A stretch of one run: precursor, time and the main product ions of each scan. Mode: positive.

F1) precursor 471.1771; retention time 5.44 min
<pre>
119.905		408
122.143		352
133.129		392
158.153		368
171.142		592
175.062		376
213.177		1000
214.179		448
224.180		384
240.114		344
243.870		376
245.162		424
254.221		672
256.814		408
262.169		472
269.148		344
282.213		448
284.172		384
284.246		344
287.825		352
311.673		360
326.148		352
330.136		408
332.942		408
335.278		440
349.741		352
350.251		352
368.026		384
382.186		352
395.433		344
438.302		352
456.309		888
457.334		360
468.322		384
468.831		648
469.560		400
</pre>

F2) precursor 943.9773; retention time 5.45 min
<pre>
227.039		83
227.897		80
231.006		88
266.883		80
268.101		75
268.163		191
282.223		110
289.032		191
301.181		102
309.208		133
363.055		83
378.010		146
413.034		99
414.285		105
434.294		99
436.354		105
462.940		69
466.244		119
471.357		88
472.355		99
473.814		94
492.311		77
496.348		133
496.738		80
496.778		77
497.359		105
499.373		86
501.118		110
501.357		1000
501.804		91
502.371		133
507.304		86
705.558		86
754.342		97
785.689		83
857.625		105
</pre>

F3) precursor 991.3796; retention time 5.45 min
<pre>
244.165		251
251.082		197
267.049		197
285.240		312
304.872		186
310.146		251
310.182		519
311.189		290
324.242		202
353.279		229
371.225		202
426.242		175
465.428		197
471.345		710
472.344		628
473.342		251
474.360		197
475.314		180
477.322		186
487.316		202
503.304		180
505.338		219
516.311		219
534.342		208
539.309		202
541.327		268
543.382		1000
543.445		213
544.391		639
545.288		191
545.385		229
546.326		202
549.365		208
549.495		213
911.531		213
951.635		197
</pre>

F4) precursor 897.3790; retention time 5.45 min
<pre>
144.131		32
254.216		399
255.218		72
282.222		1000
283.225		171
310.226		184
311.228		61
449.354		648
450.357		161
</pre>

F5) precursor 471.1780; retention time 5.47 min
<pre>
115.892		246
123.145		549
132.172		230
159.208		266
171.203		324
175.193		221
185.231		320
186.224		213
198.910		213
213.248		742
214.249		1000
225.230		234
232.204		258
237.233		262
240.243		365
250.231		414
253.254		660
254.246		230
259.263		299
262.767		217
263.262		258
267.270		209
285.261		209
287.264		439
287.295		238
311.237		353
312.241		213
312.281		242
332.304		209
340.851		221
353.358		225
362.864		209
364.364		225
453.966		213
456.468		516
461.480		353
</pre>

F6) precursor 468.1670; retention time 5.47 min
<pre>
122.136		257
124.147		334
130.109		157
144.179		402
158.114		195
169.191		388
181.117		160
183.210		163
185.235		249
213.249		1000
214.253		243
226.250		183
240.241		284
241.241		180
243.732		160
244.246		692
251.221		216
253.254		704
253.758		450
254.306		846
255.308		222
262.764		314
269.244		278
270.247		195
282.323		346
287.258		195
294.258		160
341.351		160
343.344		163
343.370		175
344.298		260
362.366		388
363.859		186
371.379		180
372.876		175
456.475		207
</pre>

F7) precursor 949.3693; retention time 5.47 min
<pre>
268.255		478
269.257		61
501.533		1000
502.538		378
503.544		86
</pre>

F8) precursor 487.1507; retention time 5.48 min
<pre>
103.124		298
123.141		404
138.167		430
139.133		544
183.183		324
185.240		290
213.244		1000
214.253		710
231.197		333
236.225		333
238.185		360
244.242		395
246.241		421
253.251		675
262.271		395
269.250		404
270.270		342
282.302		342
287.261		351
294.262		307
312.248		491
318.687		395
329.363		614
329.851		290
330.300		290
343.377		430
349.324		298
365.863		307
368.419		465
371.371		500
377.388		360
404.444		465
433.443		298
460.839		544
460.980		386
468.992		438
</pre>

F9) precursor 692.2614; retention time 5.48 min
<pre>
123.147		84
213.248		269
214.255		117
215.258		72
240.247		313
244.243		180
253.253		78
262.262		88
263.272		71
268.249		74
294.263		111
312.289		68
322.294		68
342.850		75
350.364		95
350.893		99
362.375		114
364.295		75
364.384		71
371.394		78
437.881		68
456.056		88
459.506		95
460.986		109
461.481		78
468.000		93
468.493		1000
468.995		585
469.497		315
469.871		74
469.998		128
477.512		212
487.487		288
488.487		79
505.495		201
506.491		70
</pre>

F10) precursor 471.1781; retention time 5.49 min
<pre>
130.108		266
139.135		291
144.131		323
155.116		298
166.163		354
185.165		272
213.177		1000
214.180		329
215.156		304
223.094		329
240.167		506
244.155		392
244.164		260
250.140		329
253.172		411
254.227		392
255.174		329
256.240		260
262.154		563
263.043		335
264.207		323
268.143		373
271.187		298
282.222		278
299.191		253
313.867		260
330.183		278
343.233		304
345.177		291
362.737		304
368.851		310
372.123		335
407.326		278
427.188		266
456.318		664
461.807		437
</pre>

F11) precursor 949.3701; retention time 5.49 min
<pre>
268.162		229
269.165		107
501.361		1000
502.365		419
503.365		69
504.370		45
</pre>

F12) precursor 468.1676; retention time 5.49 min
<pre>
140.095		527
148.085		343
165.031		301
167.119		308
169.140		322
183.156		315
185.169		692
198.149		322
211.160		322
213.178		1000
222.155		322
232.127		329
233.108		288
234.145		301
239.169		377
240.161		534
241.099		329
241.145		301
243.267		363
244.156		637
251.137		288
253.175		932
254.213		315
255.218		301
259.182		329
262.188		356
268.153		404
277.166		301
282.222		527
295.169		527
296.142		370
316.167		438
335.169		308
363.726		329
384.251		356
456.316		774
</pre>

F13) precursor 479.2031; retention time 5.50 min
<pre>
122.136		303
141.117		273
145.137		258
165.110		303
169.127		273
175.102		333
184.124		295
185.171		280
201.190		379
214.180		379
218.169		1000
219.174		288
222.165		515
231.176		280
232.191		682
233.203		545
241.161		295
244.206		379
245.180		280
247.192		333
250.171		265
258.181		265
272.197		348
287.194		265
287.236		265
293.141		273
298.201		288
302.129		280
320.792		311
342.217		288
363.271		280
391.285		303
392.283		492
404.282		265
406.284		303
434.307		288
</pre>

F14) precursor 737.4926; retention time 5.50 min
<pre>
157.006		500
163.129		513
185.090		592
204.932		540
205.973		487
219.062		527
226.104		487
257.159		487
262.176		698
268.159		527
273.266		527
287.170		737
287.224		540
290.306		513
293.244		684
298.262		566
326.274		540
339.017		527
403.342		540
441.333		605
452.676		527
458.335		605
471.348		1000
472.351		500
488.301		527
488.899		487
505.329		487
506.744		487
508.947		619
546.122		487
567.465		592
625.935		763
645.292		513
649.146		671
725.821		658
734.119		619
</pre>

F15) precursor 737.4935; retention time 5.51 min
<pre>
120.989		69
129.993		64
159.021		72
184.859		51
225.943		71
242.003		58
289.146		58
289.182		65
290.922		55
291.106		55
291.191		72
294.884		74
295.944		57
304.796		51
325.139		58
353.794		67
365.115		81
380.249		62
407.078		60
471.182		99
472.194		69
487.139		51
487.175		67
534.343		80
544.016		67
567.146		90
632.931		58
676.306		64
678.067		64
726.962		55
732.370		55
733.135		46
733.324		46
735.487		60
735.643		62
737.499		1000
</pre>

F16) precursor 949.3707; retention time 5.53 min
<pre>
107.006		564
118.075		505
125.057		475
153.060		396
226.964		495
268.072		772
289.001		406
297.934		356
310.977		456
325.186		396
349.778		436
349.938		475
355.984		376
385.690		396
400.109		386
432.857		515
434.154		436
464.882		376
492.779		416
501.193		1000
502.202		752
503.199		406
523.814		456
547.224		376
557.115		366
564.941		406
579.418		515
585.437		376
596.026		436
615.102		436
619.707		525
657.755		376
665.024		446
665.378		436
669.945		436
718.214		366
</pre>

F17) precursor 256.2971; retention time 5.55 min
<pre>
107.086		175
109.060		238
121.068		202
138.963		202
159.091		144
163.055		130
179.875		76
234.949		184
240.266		152
256.300		1000
</pre>

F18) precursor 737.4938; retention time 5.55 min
<pre>
157.951		298
233.156		185
263.951		196
306.068		327
343.843		232
346.865		214
349.015		274
359.428		226
413.220		292
437.211		262
440.793		149
459.158		190
471.186		179
475.160		262
502.181		107
503.047		161
532.169		202
557.289		113
560.710		190
565.125		179
565.281		107
566.119		179
567.104		149
576.748		190
580.794		238
590.818		101
603.405		220
636.757		179
651.257		107
677.968		155
697.899		179
718.801		202
724.554		161
731.029		131
735.486		167
737.494		1000
</pre>

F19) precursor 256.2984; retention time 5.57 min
<pre>
125.931		670
139.057		412
150.922		433
174.874		546
193.971		464
201.062		402
213.029		423
213.081		412
256.298		1000
</pre>

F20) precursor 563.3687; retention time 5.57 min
<pre>
134.096		232
156.947		93
158.091		278
192.977		77
220.942		206
222.079		175
249.010		62
253.116		253
257.994		108
261.922		144
263.163		134
270.049		113
274.869		26
289.001		227
291.231		268
297.209		253
306.845		175
324.852		124
327.915		62
334.894		191
337.108		180
346.209		119
347.132		222
362.874		175
390.796		160
404.164		144
414.788		201
434.146		206
436.982		134
451.222		160
457.160		62
477.184		144
485.213		165
487.324		119
549.806		155
563.373		1000
</pre>

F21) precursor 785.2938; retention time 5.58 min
<pre>
107.968		199
232.020		178
245.050		219
247.095		144
296.939		267
322.181		205
337.105		411
337.152		219
337.313		171
337.850		144
338.099		233
352.941		288
354.926		315
395.183		205
404.496		219
468.020		144
469.999		219
471.177		1000
471.212		89
479.792		199
485.972		233
549.745		240
570.118		164
616.203		158
619.013		343
621.194		288
626.712		253
750.225		212
</pre>

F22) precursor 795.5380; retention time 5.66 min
<pre>
118.972		146
323.161		30
342.859		100
355.109		76
395.120		94
427.807		58
468.377		149
472.180		119
473.838		146
489.176		70
491.843		82
501.142		100
504.852		58
510.615		79
521.129		112
575.778		103
582.407		94
588.098		97
596.925		24
601.729		33
616.356		128
617.414		85
625.039		140
626.154		119
627.305		88
646.993		76
652.325		43
688.999		103
709.281		85
727.348		58
749.124		109
755.342		70
795.541		1000
</pre>

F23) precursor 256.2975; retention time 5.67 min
<pre>
100.970		1000
199.923		851
200.769		106
218.225		745
243.125		787
</pre>

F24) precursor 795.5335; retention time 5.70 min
<pre>
194.149		59
206.964		69
301.161		47
309.708		57
323.128		63
323.157		108
343.132		55
345.151		73
351.891		73
372.030		51
423.037		89
437.028		35
442.161		43
446.836		59
448.052		73
468.175		89
486.130		63
488.151		87
508.764		55
541.090		37
556.739		63
572.230		51
579.164		55
589.735		87
601.148		47
625.134		49
631.724		77
656.112		71
663.905		67
670.743		33
686.338		49
690.296		71
719.516		65
786.262		33
793.175		53
795.540		1000
</pre>

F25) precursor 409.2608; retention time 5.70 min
<pre>
105.053		875
199.074		646
216.140		208
227.120		625
241.062		521
245.954		854
263.031		729
264.793		542
282.119		792
311.117		583
315.062		646
322.027		1000
361.798		812
392.280		708
406.299		646
407.307		438
409.257		646
</pre>

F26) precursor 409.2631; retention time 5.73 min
<pre>
144.919		1000
178.916		308
236.162		615
237.160		173
241.078		769
313.294		461
319.208		789
336.312		346
340.148		596
341.188		673
341.228		692
342.012		769
</pre>

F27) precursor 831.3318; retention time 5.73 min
<pre>
124.080		586
138.127		471
141.085		461
177.049		279
184.132		336
185.034		452
187.035		490
194.117		1000
195.123		442
211.055		327
212.132		375
241.047		279
256.076		317
288.930		481
301.835		308
343.128		308
350.139		356
352.145		442
355.057		346
368.068		414
390.206		279
396.156		394
398.156		298
399.146		433
430.929		279
436.184		365
445.377		375
534.145		404
549.871		365
566.110		279
583.872		327
598.798		481
642.954		346
697.657		298
789.983		289
831.339		327
</pre>

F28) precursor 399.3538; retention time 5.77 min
<pre>
110.937		44
211.099		368
226.185		351
233.098		386
273.175		263
275.149		281
283.251		386
295.253		272
295.852		421
296.016		281
296.194		211
296.300		1000
297.300		333
297.738		237
332.189		237
333.129		360
381.316		290
</pre>

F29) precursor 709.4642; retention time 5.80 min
<pre>
106.145		338
184.088		199
193.118		212
210.013		292
212.881		219
213.235		364
239.877		271
249.154		225
251.087		238
283.160		324
323.891		219
324.834		139
357.138		166
370.883		232
390.882		338
407.146		265
412.889		159
420.858		225
427.268		205
454.063		185
458.114		199
462.259		139
488.165		238
489.149		172
491.211		146
553.054		172
586.545		179
611.405		152
633.702		219
661.435		265
663.141		179
689.464		311
693.824		172
707.460		126
707.517		238
709.470		1000
</pre>

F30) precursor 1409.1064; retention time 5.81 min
<pre>
255.039		286
263.932		156
264.142		143
332.167		192
333.907		201
353.124		152
361.366		54
371.175		134
428.091		156
428.742		67
440.321		94
465.212		121
471.168		147
488.159		1000
489.155		339
490.175		125
491.772		67
492.138		138
494.393		94
500.888		179
561.026		134
591.956		67
709.085		183
758.413		54
803.020		134
828.865		80
870.940		121
880.617		161
881.639		98
934.350		67
941.903		192
1091.147		183
1093.009		130
1101.130		121
1162.607		107
1319.162		76
</pre>

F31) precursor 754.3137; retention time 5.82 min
<pre>
171.140		56
178.041		62
186.184		49
193.082		51
200.938		55
214.971		61
231.860		88
233.085		71
246.126		52
249.921		81
255.036		230
259.085		51
272.110		54
273.053		51
275.202		56
289.157		124
292.196		67
293.215		55
296.201		62
323.228		68
326.748		65
371.800		51
471.674		61
484.065		74
487.966		54
488.159		1000
488.231		69
489.161		465
490.155		124
539.087		54
546.046		69
548.854		52
551.141		55
569.172		55
629.724		59
722.396		55
</pre>

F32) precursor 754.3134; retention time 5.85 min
<pre>
135.003		71
158.958		214
194.937		208
196.028		84
233.209		32
255.032		286
267.892		208
300.916		149
324.845		214
348.911		260
363.887		325
379.085		227
435.179		175
446.171		214
473.219		286
486.148		240
487.346		65
488.158		941
489.161		1000
490.168		149
491.004		84
505.187		214
511.519		182
551.132		208
554.108		123
572.864		143
592.208		136
662.075		188
680.022		247
690.751		143
736.988		201
751.987		221
752.287		240
752.375		221
</pre>

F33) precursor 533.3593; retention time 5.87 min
<pre>
128.956		110
143.071		149
145.025		74
155.061		107
171.037		110
175.032		136
224.915		149
242.964		188
249.076		110
250.180		123
253.988		181
255.201		81
287.987		194
289.143		129
294.891		91
310.170		142
313.044		97
314.988		104
316.852		71
330.233		29
332.171		84
415.352		100
419.830		29
423.979		29
435.781		91
453.953		113
464.754		113
471.173		100
472.038		120
484.412		104
514.301		97
530.431		91
531.435		133
531.632		117
533.366		1000
</pre>

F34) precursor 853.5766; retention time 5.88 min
<pre>
250.136		264
280.008		77
308.889		253
316.062		115
319.177		242
337.792		71
362.859		181
394.824		126
439.153		154
451.958		231
466.214		192
468.818		148
471.951		214
473.674		27
494.708		159
502.797		192
532.780		170
575.091		165
576.964		115
600.329		154
619.900		225
621.398		88
633.978		143
635.974		159
716.621		88
743.573		154
788.972		170
792.190		209
807.980		170
809.009		181
839.968		159
847.831		121
851.985		38
853.584		1000
</pre>

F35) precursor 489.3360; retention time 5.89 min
<pre>
107.972		207
131.093		179
158.964		92
171.065		171
188.907		112
201.884		151
210.931		131
231.103		171
240.834		147
246.892		211
256.098		135
257.122		131
268.104		211
270.917		155
273.010		155
276.839		187
316.884		135
319.888		116
352.867		183
365.143		239
383.173		143
392.048		131
401.155		76
401.179		187
419.174		179
419.871		92
420.177		183
420.242		64
435.167		68
439.220		139
446.882		147
469.158		167
474.272		116
486.793		72
487.835		92
489.341		1000
</pre>

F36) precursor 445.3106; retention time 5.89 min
<pre>
121.844		166
140.047		176
175.034		195
242.868		185
251.125		195
252.974		195
282.106		122
286.156		68
313.118		190
318.295		298
322.017		210
324.325		44
335.105		161
341.118		146
420.189		176
445.315		1000
</pre>

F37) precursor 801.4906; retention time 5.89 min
<pre>
173.094		89
194.174		86
220.880		144
230.115		92
277.214		83
304.914		123
304.956		110
358.150		110
368.152		132
431.239		55
432.141		126
463.249		123
475.117		117
502.824		71
507.835		61
533.847		132
536.840		120
543.204		68
567.299		80
569.739		123
588.837		107
607.048		92
631.990		58
640.792		138
654.228		114
660.760		89
675.737		126
683.864		64
694.276		86
697.999		80
712.657		80
730.374		58
735.487		114
742.890		101
752.102		110
801.490		1000
</pre>

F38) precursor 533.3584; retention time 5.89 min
<pre>
132.114		1000
151.954		400
168.880		523
187.836		584
188.924		400
198.965		630
216.052		446
218.935		477
229.927		569
231.094		784
242.923		523
248.894		630
269.206		507
285.893		523
318.956		630
336.853		77
357.142		554
371.148		600
405.133		523
410.862		507
413.909		400
414.505		138
465.106		492
531.357		446
</pre>

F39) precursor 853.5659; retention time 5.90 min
<pre>
158.966		627
196.865		980
226.952		843
262.921		529
265.960		961
339.935		568
437.237		627
442.149		608
454.713		784
488.930		647
498.189		529
506.840		588
514.125		627
517.673		510
531.715		784
552.802		568
557.773		490
563.953		608
572.874		784
582.273		706
628.169		627
641.200		627
643.187		765
643.359		647
644.192		804
653.846		588
692.740		902
695.430		1000
716.892		843
740.813		608
760.702		765
807.994		686
809.000		568
819.335		510
821.559		784
835.330		804
</pre>

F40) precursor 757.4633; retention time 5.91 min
<pre>
110.037		82
128.952		67
146.060		67
199.094		61
207.101		114
207.135		86
226.955		78
235.132		76
263.114		68
301.168		61
348.885		82
367.274		68
368.901		88
372.180		61
375.208		63
391.197		117
397.148		72
401.854		65
418.978		72
419.243		63
448.200		67
454.292		88
467.013		74
489.163		78
501.294		110
511.843		63
559.132		72
577.781		84
581.010		65
615.754		76
646.254		72
646.391		68
685.384		67
735.152		74
755.358		76
757.471		1000
</pre>

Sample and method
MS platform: maXis
Preparation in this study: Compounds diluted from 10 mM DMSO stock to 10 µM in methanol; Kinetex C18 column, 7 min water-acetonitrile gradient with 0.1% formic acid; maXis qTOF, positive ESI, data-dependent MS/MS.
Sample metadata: method: Bruker maXis qTOF, positive ESI, C18 reversed phase LC-MS/MS; run type: standard; material: natural product library compound MLS000863593
Dataset: NIH Natural Products Library
